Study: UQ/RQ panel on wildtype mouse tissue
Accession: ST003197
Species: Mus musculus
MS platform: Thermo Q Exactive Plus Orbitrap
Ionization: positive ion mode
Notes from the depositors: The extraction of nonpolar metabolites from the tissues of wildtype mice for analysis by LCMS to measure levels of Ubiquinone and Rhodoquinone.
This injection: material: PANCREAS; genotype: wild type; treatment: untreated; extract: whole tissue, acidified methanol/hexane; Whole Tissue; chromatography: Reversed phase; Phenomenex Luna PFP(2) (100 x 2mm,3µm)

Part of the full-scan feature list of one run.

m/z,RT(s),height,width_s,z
965.735,444,1.5e4,12,-
775.434,444,1.4e4,5,-
949.781,444,2.1e4,6,-
910.689,444,1.5e4,4,-
748.542,444,1.4e4,28,-
677.471,445,2.7e4,16,-
933.811,445,3.0e4,3,1
855.743,446,1.4e4,4,-
941.751,447,1.6e4,4,-
909.773,447,3.6e4,4,-
939.722,447,2.4e4,8,-
904.838,448,2.6e4,9,-
687.395,448,2.2e4,4,-
942.271,448,1.6e4,9,2
883.783,448,3.9e4,11,-
926.749,448,1.8e4,15,-
651.452,449,2.6e4,16,-
863.619,449,1.6e4,16,-
653.450,450,1.9e4,18,-
861.501,450,2.6e4,8,-
878.817,450,2.5e4,12,-
652.447,450,2.3e4,20,-
913.724,450,1.9e4,15,1
631.639,450,1.8e4,8,-
819.605,451,1.9e4,23,-
900.740,451,1.8e4,11,-
863.630,451,1.6e4,17,-
929.263,451,1.5e4,8,-
905.519,452,1.7e4,39,-
801.481,452,1.6e4,25,-
707.481,452,1.4e4,17,-
916.754,452,1.7e4,9,-
619.432,453,1.6e4,30,-
615.585,455,3.5e4,15,-
687.388,455,2.7e4,31,-
913.717,455,2.5e4,21,-
714.444,455,1.4e4,12,-
857.765,455,2.2e4,8,-
666.465,455,1.7e4,32,-
667.462,456,1.6e4,11,-
714.437,456,1.4e4,19,-
935.717,457,2.4e4,37,-
738.501,457,1.9e4,6,-
819.606,457,1.9e4,28,-
912.722,457,1.9e4,23,-
940.729,457,1.7e4,17,-
914.720,457,1.6e4,10,-
909.693,458,3.5e4,36,-
626.400,458,2.3e4,40,-
933.684,458,2.2e4,11,-
920.715,458,1.7e4,8,-
699.406,458,1.7e4,36,-
892.689,458,1.5e4,35,-
661.501,458,1.4e4,6,-
758.467,458,1.4e4,48,-
918.712,458,1.4e4,12,-
732.550,458,1.6e4,39,-
651.456,459,1.6e4,7,-
658.511,459,1.6e4,17,-
907.641,460,1.9e4,4,-
877.822,460,1.7e4,3,-
677.472,460,1.6e4,16,-
747.529,460,1.6e4,4,-
784.585,463,1.4e4,29,-
775.439,464,1.6e4,9,-
635.456,464,1.8e4,12,-
923.739,465,2.9e4,10,-
750.521,465,1.8e4,38,-
836.569,465,1.5e4,15,-
863.626,466,1.6e4,20,-
885.703,466,2.3e4,31,1
883.682,466,2.0e4,27,1
891.681,466,1.8e4,10,-
638.606,467,3.0e4,23,1
640.592,467,2.5e4,57,-
697.655,467,1.7e4,42,-
907.655,468,2.2e4,6,-
898.753,468,2.1e4,17,-
917.701,468,1.9e4,17,-
922.751,468,1.8e4,28,-
879.606,468,2.8e4,45,1
891.692,469,2.0e4,19,-
642.502,469,1.5e4,8,-
910.702,470,2.2e4,30,-
693.465,470,1.6e4,39,-
775.434,470,1.6e4,12,-
858.672,470,1.5e4,7,-
666.639,471,2.5e4,38,-
919.725,471,3.0e4,100,-
912.732,471,2.3e4,22,-
938.745,471,1.5e4,11,-
862.499,471,1.4e4,14,-
911.711,472,3.4e4,71,-
923.775,472,2.1e4,4,-
880.629,472,1.5e4,3,-
635.457,473,1.7e4,6,-
753.510,475,1.9e4,41,-
649.436,476,1.7e4,12,-
677.484,476,1.5e4,5,-
913.730,477,1.9e4,10,-
811.586,477,1.5e4,18,-
884.692,479,1.6e4,15,-
677.475,479,1.5e4,5,-
811.598,479,1.4e4,3,-
814.638,479,1.4e4,5,-
890.637,479,1.4e4,9,-
649.445,480,1.8e4,6,-
638.614,481,2.4e4,2,-
906.863,481,2.0e4,9,-
635.464,481,1.9e4,15,-
832.662,481,1.6e4,21,-
753.520,481,1.6e4,1,-
658.511,481,1.5e4,14,-
762.597,481,2.3e4,40,-
649.433,481,1.9e4,2,-
655.380,481,1.8e4,19,-
913.729,481,1.6e4,2,1
687.395,481,2.6e4,2,-
731.423,481,2.2e4,6,-
775.573,481,1.8e4,26,-
880.619,481,1.5e4,12,-
610.613,482,2.9e4,29,-
863.623,482,1.6e4,8,-
886.706,482,1.6e4,5,1
638.601,482,2.3e4,1,-
910.699,482,2.0e4,15,-
917.707,482,1.9e4,15,-
642.510,482,1.7e4,19,-
922.749,482,1.5e4,4,-
710.514,482,1.4e4,2,-
738.506,483,2.4e4,55,-
867.702,483,2.2e4,40,-
687.385,483,1.8e4,2,-
832.658,483,1.6e4,9,-
638.613,483,2.2e4,2,-
891.687,483,1.9e4,5,-
649.442,483,1.5e4,2,-
658.517,483,1.5e4,2,-
614.493,484,1.4e4,1,-
861.499,484,2.4e4,5,-
913.728,484,1.6e4,2,-
918.704,484,1.4e4,5,-
750.516,484,1.6e4,3,-
716.556,484,1.5e4,1,-
638.602,484,2.2e4,1,-
751.521,484,1.5e4,10,-
677.484,485,1.8e4,3,-
923.776,485,1.6e4,2,-
669.626,486,1.7e4,3,-
631.551,486,1.4e4,3,-
910.264,486,1.6e4,2,-
677.487,487,1.4e4,2,-
862.500,487,1.4e4,9,-
884.690,487,1.6e4,4,-
879.601,487,2.5e4,16,-
775.566,487,1.7e4,4,-
731.404,487,1.4e4,1,-
861.473,487,3.1e4,1,-
879.611,487,2.6e4,3,-
935.699,487,2.4e4,2,-
791.543,487,2.3e4,30,-
867.704,487,2.2e4,9,-
913.729,487,2.0e4,1,-
922.741,487,1.8e4,8,-
898.751,487,1.5e4,2,-
702.533,487,1.6e4,24,-
661.496,487,1.4e4,6,-
811.594,488,1.7e4,8,-
906.872,488,1.5e4,1,-
891.685,488,1.9e4,3,-
908.677,488,1.8e4,6,-
772.517,488,1.4e4,10,-
861.499,488,2.3e4,1,-
796.523,488,1.8e4,5,-
677.475,488,1.7e4,3,-
775.578,488,1.4e4,1,-
687.396,489,2.4e4,6,-
885.696,489,2.3e4,23,-
891.693,489,2.3e4,5,-
935.701,489,2.0e4,1,-
884.699,489,1.8e4,3,-
631.541,489,1.6e4,2,-
836.574,489,1.5e4,19,-
747.517,489,1.5e4,6,-
699.405,489,1.5e4,2,-
687.387,489,1.8e4,1,-
858.666,489,1.4e4,5,-
913.719,489,1.8e4,12,-
933.695,489,2.1e4,5,-
642.515,489,1.7e4,2,-
898.762,489,1.4e4,2,-
948.280,489,1.6e4,12,-
750.523,489,1.6e4,5,-
615.584,490,3.6e4,1,-
716.552,490,1.5e4,29,-
923.780,490,2.0e4,6,-
861.498,490,2.6e4,2,-
884.690,490,2.0e4,6,-
950.280,490,1.4e4,9,-
951.807,490,1.7e4,2,-
